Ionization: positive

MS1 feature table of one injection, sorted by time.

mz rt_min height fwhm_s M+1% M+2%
698.680 17.00 9.5e1 4 - -
712.670 17.01 5.0e1 4 - -
542.551 17.01 5.0e1 3 - -
601.554 17.02 7.5e1 4 - -
494.469 17.02 6.8e1 3 - -
673.642 17.03 9.5e1 11 - -
706.720 17.03 9.3e1 4 - -
694.702 17.03 9.3e1 4 - -
115.089 17.03 8.3e1 23 - -
355.287 17.03 3.3e1 6 - -
600.549 17.04 9.3e1 3 - -
597.611 17.04 8.6e1 7 - -
615.558 17.04 7.9e1 4 - -
671.618 17.04 7.7e1 6 - -
634.870 17.04 6.9e1 7 - -
495.471 17.04 5.0e1 7 - -
614.565 17.05 1.0e2 4 - -
627.577 17.05 6.6e1 5 - -
486.511 17.05 3.9e1 3 - -
974.843 17.05 2.6e1 4 - -
510.503 17.06 8.9e1 10 - -
393.307 17.06 6.4e1 5 - -
545.477 17.06 5.9e1 9 - -
724.695 17.06 5.7e1 7 - -
129.990 17.06 4.1e1 10 - -
757.713 17.06 3.7e1 3 - -
755.709 17.06 3.5e1 5 - -
491.433 17.06 3.1e1 4 - -
586.532 17.06 8.3e1 7 - -
533.482 17.06 6.1e1 4 - -
509.488 17.06 5.3e1 13 - -
465.418 17.06 2.6e1 4 - -
720.711 17.07 9.7e1 8 - -
643.609 17.07 8.8e1 5 - -
561.519 17.07 8.3e1 9 - -
584.607 17.07 7.6e1 3 - -
587.540 17.07 7.4e1 6 - -
146.985 17.07 5.4e1 8 - -
753.713 17.07 3.9e1 6 - -
537.520 17.08 9.2e1 12 - -
144.987 17.08 8.7e1 38 - -
504.448 17.08 4.7e1 3 - -
733.724 17.08 4.0e1 5 - -
741.856 17.08 2.9e1 4 - -
147.933 17.08 2.7e1 6 - -
902.769 17.08 2.4e1 5 - -
838.852 17.09 6.5e1 6 - -
539.540 17.10 8.5e1 8 - -
490.432 17.10 3.0e1 3 - -
170.102 17.10 2.1e1 4 - -
520.494 17.11 8.5e1 10 - -
498.504 17.11 6.3e1 7 - -
492.458 17.11 5.4e1 3 - -
517.447 17.11 4.4e1 8 - -
530.829 17.11 2.4e1 4 - -
697.638 17.12 9.4e1 5 - -
482.474 17.12 7.1e1 5 - -
480.453 17.12 4.9e1 3 - -
385.301 17.12 2.9e1 5 - -
714.684 17.12 7.6e1 7 - -
544.506 17.12 5.8e1 3 - -
551.545 17.13 9.4e1 4 - -
583.604 17.13 7.7e1 6 - -
746.717 17.13 5.0e1 3 - -
601.548 17.14 9.2e1 7 - -
712.670 17.14 7.9e1 6 - -
777.559 17.14 7.1e1 5 - -
703.698 17.14 6.5e1 4 - -
693.707 17.14 6.2e1 3 - -
760.772 17.14 6.1e1 2 - -
706.484 17.14 3.0e1 6 - -
671.633 17.15 7.9e1 8 - -
634.877 17.15 6.8e1 4 - -
600.551 17.16 9.7e1 4 - -
496.494 17.16 8.4e1 7 - -
537.517 17.16 7.7e1 3 - -
406.335 17.16 5.7e1 7 - -
507.464 17.16 4.5e1 4 - -
673.636 17.17 1.0e2 3 - -
800.804 17.17 3.0e1 6 - -
102.091 17.17 2.4e1 4 - -
730.711 17.17 6.7e1 3 - -
469.928 17.17 6.5e1 8 - -
553.556 17.18 9.4e1 4 - -
549.519 17.18 8.6e1 2 - -
587.531 17.18 6.5e1 5 - -
787.812 17.18 4.3e1 3 - -
1084.785 17.18 3.1e1 4 - -
149.934 17.18 2.4e1 5 - -
399.321 17.19 8.6e1 3 - -
531.409 17.19 8.0e1 4 - -
558.512 17.19 6.6e1 4 - -
525.524 17.19 6.4e1 10 - -
625.634 17.21 1.0e2 6 - -
671.618 17.21 9.1e1 7 - -
508.493 17.21 8.8e1 5 - -
129.994 17.21 5.4e1 8 - -
103.958 17.21 2.7e1 9 - -
341.261 17.21 2.5e1 4 - -
394.336 17.21 2.3e1 5 - -
